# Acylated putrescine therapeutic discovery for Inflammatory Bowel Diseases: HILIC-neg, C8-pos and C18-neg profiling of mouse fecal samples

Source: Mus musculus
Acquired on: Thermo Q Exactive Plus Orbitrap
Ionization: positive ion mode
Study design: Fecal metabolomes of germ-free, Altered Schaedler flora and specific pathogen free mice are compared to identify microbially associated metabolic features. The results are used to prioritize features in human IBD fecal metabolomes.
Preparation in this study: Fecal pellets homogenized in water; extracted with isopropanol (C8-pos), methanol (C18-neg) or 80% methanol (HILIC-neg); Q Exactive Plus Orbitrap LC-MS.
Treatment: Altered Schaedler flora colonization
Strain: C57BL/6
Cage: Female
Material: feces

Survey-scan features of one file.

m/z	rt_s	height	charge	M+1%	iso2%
740.546	472	6.8e5	1	43	-
655.491	472	4.3e5	1	43	-
712.514	472	3.7e5	1	63	-
572.525	472	6.9e5	1	39	-
594.507	472	5.2e5	1	38	-
726.874	472	4.1e5	-	-	-
833.939	472	2.9e5	-	-	-
560.671	472	2.4e5	-	-	-
818.595	473	4.2e5	3	124	-
548.912	473	4.0e5	-	-	-
607.950	473	5.1e5	-	-	-
702.524	473	2.6e5	-	-	-
725.871	473	9.9e5	3	125	-
650.535	473	6.7e5	1	51	-
581.454	473	6.3e5	1	42	-
549.163	473	5.2e5	-	-	-
618.455	473	4.2e5	2	112	-
423.360	473	4.2e5	-	-	-
723.502	473	2.2e5	1	44	-
716.522	473	1.4e6	-	-	-
619.207	473	3.3e5	-	-	-
677.242	473	3.1e5	-	-	-
738.504	473	3.1e5	1	52	-
618.706	474	6.5e5	-	-	-
706.598	474	3.9e5	1	60	-
617.513	474	3.2e5	1	41	-
537.905	474	3.2e5	2	81	-
789.579	474	7.8e5	3	76	-
596.693	474	7.6e5	-	-	-
607.699	474	6.6e5	2	54	-
717.525	474	6.3e5	-	-	-
712.488	474	5.7e5	1	43	-
401.378	474	5.2e5	1	33	-
538.156	474	3.5e5	-	-	-
538.519	474	2.6e5	1	47	-
676.992	474	2.6e5	-	-	-
699.591	474	2.5e5	-	-	-
652.551	474	2.5e5	1	67	-
596.442	475	6.4e5	2	87	-
666.236	475	4.4e5	-	-	-
1083.714	475	3.3e5	1	52	-
554.514	475	3.1e5	1	36	-
666.486	475	3.0e5	-	-	-
711.195	475	1.2e6	3	122	-
452.362	475	9.4e5	-	-	-
607.449	475	5.5e5	-	-	-
803.920	475	4.8e5	3	142	-
697.189	475	9.5e5	-	-	-
789.244	475	7.9e5	1	37	-
602.512	475	5.9e5	1	43	-
654.978	475	4.9e5	-	-	-
559.471	475	4.8e5	-	-	-
597.194	475	3.7e5	-	-	-
701.607	475	3.3e5	-	-	-
469.344	475	3.0e5	-	-	-
523.472	475	2.9e5	1	43	-
453.369	475	1.1e6	1	34	-
437.375	475	5.1e5	1	42	-
481.382	475	4.6e5	1	28	-
775.237	476	7.5e5	-	-	-
279.231	476	3.3e5	-	-	-
677.493	476	2.6e5	-	-	-
676.169	476	2.4e5	-	-	-
697.857	476	2.2e5	-	-	-
692.521	476	5.6e5	-	-	-
655.229	476	5.1e5	-	-	-
704.522	476	3.1e5	1	69	-
698.555	476	6.0e5	1	52	15
395.367	476	5.6e5	1	28	-
697.523	476	4.9e5	-	-	-
676.505	477	2.2e5	-	-	-
760.562	477	7.5e5	-	-	-
628.551	477	5.5e5	1	47	-
425.377	477	5.4e5	1	34	-
540.462	477	4.4e5	-	-	-
852.952	477	2.7e5	-	-	-
665.985	477	2.6e5	-	-	-
693.524	477	2.4e5	-	-	-
447.360	477	2.4e5	-	-	-
691.512	477	2.2e5	-	-	-
696.520	477	1.2e6	3	125	-
644.223	477	6.7e5	2	48	-
585.937	477	5.6e5	-	-	-
655.480	477	4.7e5	-	-	-
1013.750	477	3.8e5	-	-	-
655.731	477	2.9e5	-	-	-
774.569	477	8.3e5	3	114	-
683.182	477	3.2e5	-	-	-
586.188	477	2.8e5	-	-	-
734.629	478	4.0e5	1	48	-
585.435	478	6.2e5	1	26	-
775.572	478	3.8e5	-	-	-
852.617	478	2.4e5	1	80	-
585.686	478	7.4e5	-	-	-
1036.265	478	2.5e5	1	31	-
867.627	478	2.3e5	-	-	-
759.893	478	8.9e5	3	119	-
574.680	478	6.7e5	2	41	-
643.972	478	4.8e5	2	114	-
853.287	478	2.3e5	3	85	-
599.503	479	3.2e5	1	45	-
516.143	479	2.3e5	-	-	-
564.175	479	2.2e5	-	-	-
632.965	479	5.6e5	2	92	-
574.429	479	5.2e5	2	92	-
876.559	479	4.3e5	1	55	-
1014.754	479	3.1e5	-	-	-
636.496	479	2.9e5	-	-	-
837.942	479	2.8e5	1	69	-
412.365	479	2.2e5	-	-	-
643.515	479	2.2e5	-	-	-
689.558	479	6.6e5	1	48	-
719.569	479	6.5e5	1	51	-
663.491	479	9.9e5	-	-	-
658.536	479	8.4e5	1	37	-
745.887	479	7.6e5	-	-	-
560.504	479	5.0e5	1	40	-
760.896	479	3.8e5	-	-	-
475.378	479	3.5e5	1	27	-
411.362	480	7.0e5	-	-	-
622.461	480	5.2e5	-	-	-
1014.252	480	4.8e5	-	-	-
622.210	480	6.6e5	2	49	-
633.216	480	6.3e5	2	55	-
746.221	480	3.8e5	-	-	-
838.611	480	2.8e5	-	-	-
563.673	480	6.4e5	-	-	-
746.497	480	2.8e5	1	40	-
745.218	481	8.4e5	3	131	-
823.601	481	4.8e5	3	79	-
563.924	481	4.1e5	-	-	-
838.277	481	4.1e5	-	-	-
582.486	481	3.5e5	-	-	-
621.959	481	4.8e5	-	-	-
680.746	481	3.2e5	-	-	-
731.211	481	9.3e5	3	72	-
563.422	481	4.4e5	-	-	-
552.918	481	3.2e5	-	-	-
611.705	481	2.8e5	-	-	-
691.753	481	2.7e5	-	-	-
680.496	481	2.4e5	1	38	-
823.267	482	3.8e5	1	59	-
611.203	482	8.4e5	-	-	-
742.537	482	3.8e5	-	-	-
552.414	482	3.7e5	-	-	-
754.537	482	3.3e5	-	-	-
809.594	482	2.6e5	-	-	-
680.997	482	2.2e5	-	-	-
552.667	482	4.5e5	-	-	-
730.877	483	1.1e6	-	-	-
665.655	483	4.7e5	1	48	12
541.660	483	4.4e5	2	37	-
669.489	483	2.4e5	1	51	-
600.197	484	7.3e5	2	44	-
808.592	484	4.5e5	3	134	-
610.952	484	5.1e5	1	32	-
715.867	484	1.1e6	3	107	-
599.946	484	6.1e5	-	-	-
541.409	484	3.6e5	-	-	-
669.740	484	3.2e5	2	62	-
659.235	485	2.6e5	-	-	-
717.205	485	2.2e5	-	-	-
776.232	485	2.7e5	1	68	53
799.489	485	2.3e5	1	43	-
715.535	485	1.2e6	-	-	-
794.251	485	7.7e5	3	76	-
588.939	485	6.4e5	2	82	-
611.454	485	5.1e5	-	-	-
238.067	485	4.3e5	-	-	-
658.984	485	4.0e5	-	-	-
1043.273	485	3.5e5	-	-	-
780.244	485	3.1e5	-	-	-
449.375	485	8.9e5	1	34	-
589.190	485	7.2e5	-	-	-
600.448	485	5.0e5	-	-	-
458.435	485	4.4e5	-	-	-
530.403	485	3.7e5	2	97	-
669.990	485	3.1e5	-	-	-
779.575	486	8.7e5	-	-	-
793.916	486	5.5e5	-	-	-
737.517	486	4.2e5	1	41	21
444.420	486	1.2e6	1	33	-
427.393	486	1.0e6	1	33	-
668.618	486	9.4e5	1	44	13
702.195	486	6.9e5	-	-	-
306.276	486	6.8e5	-	-	-
658.733	486	5.1e5	-	-	-
278.245	486	3.8e5	1	21	-
541.911	486	3.1e5	-	-	-
779.910	486	6.4e5	-	-	-
530.654	486	4.2e5	2	33	-
963.601	487	1.2e6	1	58	17
409.383	487	9.8e5	1	35	-
779.241	487	7.3e5	-	-	-
647.476	487	4.2e5	2	98	-
1042.772	487	3.6e5	1	68	-
658.483	487	3.6e5	-	-	-
589.691	487	3.1e5	-	-	-
540.535	487	6.7e5	1	38	-
638.608	487	3.0e5	1	54	-
857.959	487	2.7e5	-	-	-
578.685	487	2.6e5	-	-	-
958.646	487	9.7e5	1	59	24
765.569	487	4.0e5	-	-	-
676.492	487	3.3e5	1	35	-
702.531	487	3.0e5	-	-	-
857.289	487	2.3e5	-	-	-
764.566	488	8.2e5	3	126	-
412.415	488	4.6e5	1	29	-
718.582	488	3.6e5	-	-	-
740.564	488	4.8e5	1	53	-
578.435	488	4.6e5	-	-	-
750.224	488	1.2e6	3	73	-
578.184	488	7.4e5	-	-	-
479.407	488	6.0e5	1	35	-
647.727	488	5.8e5	2	50	-
474.452	488	5.4e5	1	31	-
554.513	488	4.7e5	1	43	-
524.504	488	4.1e5	1	40	-
457.425	488	2.9e5	-	-	-
695.257	488	2.8e5	-	-	-
546.486	488	2.2e5	1	41	-
842.614	489	3.2e5	3	138	-
455.409	489	2.4e5	-	-	-
828.608	489	4.3e5	-	-	-
684.250	489	3.2e5	-	-	-
857.624	489	3.2e5	-	-	-
636.720	489	6.6e5	2	59	-
577.933	489	6.3e5	-	-	-
536.504	489	5.3e5	1	32	-
827.939	489	4.0e5	-	-	-
432.420	489	2.9e5	1	43	-
749.890	489	9.0e5	1	53	-
576.461	489	3.2e5	1	40	-
636.971	490	5.7e5	-	-	-
560.504	490	5.6e5	1	36	-
684.501	490	2.4e5	-	-	-
537.487	490	2.3e5	-	-	-
415.393	490	1.1e6	1	30	-
625.714	490	7.5e5	-	-	-
828.273	490	6.0e5	-	-	-
625.463	490	5.8e5	2	103	-
567.177	490	5.7e5	2	43	-
828.942	490	2.6e5	-	-	-
695.509	490	2.2e5	-	-	-
835.533	490	7.6e5	1	49	13
566.926	490	5.4e5	2	79	-
857.514	490	4.0e5	1	53	-
813.598	491	6.9e5	-	-	-
683.999	491	2.7e5	-	-	-
555.920	491	4.3e5	-	-	-
614.958	491	5.8e5	-	-	-
718.538	491	4.8e5	1	46	-
673.244	491	4.3e5	-	-	-
626.215	491	3.9e5	1	20	-
762.608	492	4.4e5	1	52	-
556.422	492	3.6e5	-	-	-
798.588	492	6.0e5	3	129	-
655.525	492	5.8e5	1	50	-
614.456	492	5.4e5	-	-	-
672.993	492	2.8e5	-	-	-
672.552	492	2.2e5	1	50	-
735.549	492	1.3e6	1	15	-
614.707	492	8.1e5	-	-	-
813.263	492	4.6e5	-	-	-
490.425	493	3.6e5	1	34	-
673.745	493	2.3e5	-	-	-
544.509	493	2.2e5	1	35	-
813.932	493	5.9e5	-	-	-
536.165	493	1.3e6	1	46	28
735.215	493	9.7e5	1	46	-
584.501	493	8.2e5	1	45	9
735.883	493	7.9e5	-	-	-
556.170	493	5.2e5	-	-	-
1072.294	493	3.6e5	1	34	-
608.501	493	3.0e5	1	37	-
814.266	493	2.8e5	-	-	-
657.507	493	2.2e5	1	47	-
562.519	493	5.5e5	1	51	-
662.488	493	3.8e5	-	-	-
615.209	493	3.4e5	-	-	-
673.495	494	4.1e5	-	-	-
544.913	494	6.3e5	1	18	-
593.196	494	3.4e5	-	-	-
1071.793	494	3.1e5	-	-	-
662.739	494	2.6e5	-	-	-
603.450	494	6.2e5	2	104	-
862.631	494	2.9e5	-	-	-
725.556	494	9.6e5	1	45	13
603.701	494	7.8e5	-	-	-
799.257	494	5.9e5	-	-	-
512.446	494	3.3e5	1	36	-
1072.796	495	2.3e5	-	-	-
783.913	495	7.3e5	1	52	-
780.553	495	7.3e5	1	50	-
545.164	495	6.7e5	2	36	-
651.231	495	6.1e5	2	44	-
662.237	495	5.3e5	-	-	-
545.415	495	4.8e5	-	-	-
661.986	495	3.6e5	-	-	-
862.296	495	3.3e5	-	-	-
799.591	495	3.1e5	-	-	-
769.573	495	9.3e5	-	-	-
604.202	495	3.6e5	-	-	-
592.443	496	5.7e5	2	105	-
592.694	496	7.1e5	-	-	-
847.286	496	2.8e5	-	-	-
861.962	496	2.4e5	1	70	-
744.554	496	1.1e6	-	-	-
547.399	496	1.1e6	1	40	-
635.464	496	1.0e6	1	49	-
630.509	496	7.0e5	1	41	11
569.381	496	6.6e5	-	-	-
724.489	496	4.2e5	1	48	-
760.512	496	3.8e5	1	40	-
604.528	496	3.1e5	1	38	-
582.546	496	2.8e5	1	43	-
582.189	496	2.8e5	-	-	-
650.980	497	3.8e5	2	119	-
784.247	497	8.9e5	-	-	-
769.906	497	7.5e5	-	-	-
639.973	497	5.3e5	2	101	-
745.557	497	5.2e5	-	-	-
847.621	497	4.8e5	3	81	-
707.570	497	4.2e5	1	46	14
552.635	497	3.9e5	-	-	-
570.385	497	2.5e5	-	-	-
698.761	497	2.7e5	-	-	-
640.726	497	2.9e5	-	-	-
939.601	498	1.2e6	1	55	18
581.688	498	7.1e5	-	-	-
934.646	498	5.3e5	1	51	19
699.011	498	2.3e5	-	-	-
769.238	498	7.3e5	1	51	-
768.554	498	5.8e5	-	-	-
581.938	498	5.7e5	-	-	-
628.967	498	5.4e5	2	119	-
832.611	498	4.9e5	1	49	-
451.412	498	4.2e5	1	36	-
640.224	498	7.1e5	-	-	-
570.430	498	5.2e5	-	-	-
629.719	498	3.8e5	-	-	-
570.681	499	6.0e5	-	-	-
581.436	499	1.1e6	1	30	-
570.932	499	5.7e5	-	-	-
832.945	499	5.5e5	-	-	-
833.280	499	3.6e5	-	-	-
687.754	499	2.8e5	-	-	-
754.896	500	1.1e6	3	76	-
550.417	500	6.2e5	-	-	-
617.960	500	5.8e5	-	-	-
818.604	500	5.3e5	-	-	-
676.998	500	4.2e5	-	-	-
740.521	500	7.3e5	1	44	10
889.529	500	2.6e5	1	43	-
571.183	500	2.6e5	-	-	-
280.188	500	2.4e5	-	-	-
551.423	500	6.2e5	-	-	-
817.935	500	4.6e5	3	137	-
872.539	500	3.9e5	1	49	21
629.218	500	7.5e5	-	-	-
740.890	500	5.6e5	-	-	-
676.748	500	4.2e5	-	-	-
818.938	500	3.4e5	-	-	-
559.675	501	8.0e5	-	-	-
633.506	501	3.3e5	1	39	-
618.462	501	6.9e5	-	-	-
677.249	501	2.2e5	-	-	-
739.887	501	1.4e6	3	128	-
618.211	501	8.7e5	2	40	-
607.455	501	5.4e5	-	-	-
806.566	501	5.3e5	-	-	-
804.263	501	3.3e5	-	-	-
754.534	501	2.6e5	1	39	-
676.497	501	2.5e5	-	-	-
559.424	502	6.4e5	1	23	-
607.706	502	3.2e5	-	-	-
803.260	502	5.6e5	3	125	-
665.992	502	4.0e5	-	-	-
568.493	502	3.1e5	1	37	-
562.507	502	2.4e5	-	-	-
573.406	502	2.2e5	-	-	-
586.518	502	3.7e5	-	-	-
741.224	502	2.6e5	-	-	-
786.574	502	2.4e5	1	47	-
803.929	502	5.6e5	-	-	-
690.507	502	5.2e5	-	-	-
754.562	503	1.3e6	1	47	-
520.509	503	1.2e6	1	38	7
607.204	503	7.8e5	1	7	-
559.925	503	5.5e5	-	-	-
564.535	503	3.2e5	1	36	-
576.475	503	2.8e5	1	41	-
560.176	503	2.8e5	-	-	-
666.243	503	2.7e5	-	-	-
713.522	503	2.3e5	-	-	-
665.490	503	3.8e5	-	-	-
781.572	504	1.1e6	-	-	-
723.519	504	8.4e5	1	66	-
606.954	504	6.2e5	-	-	-
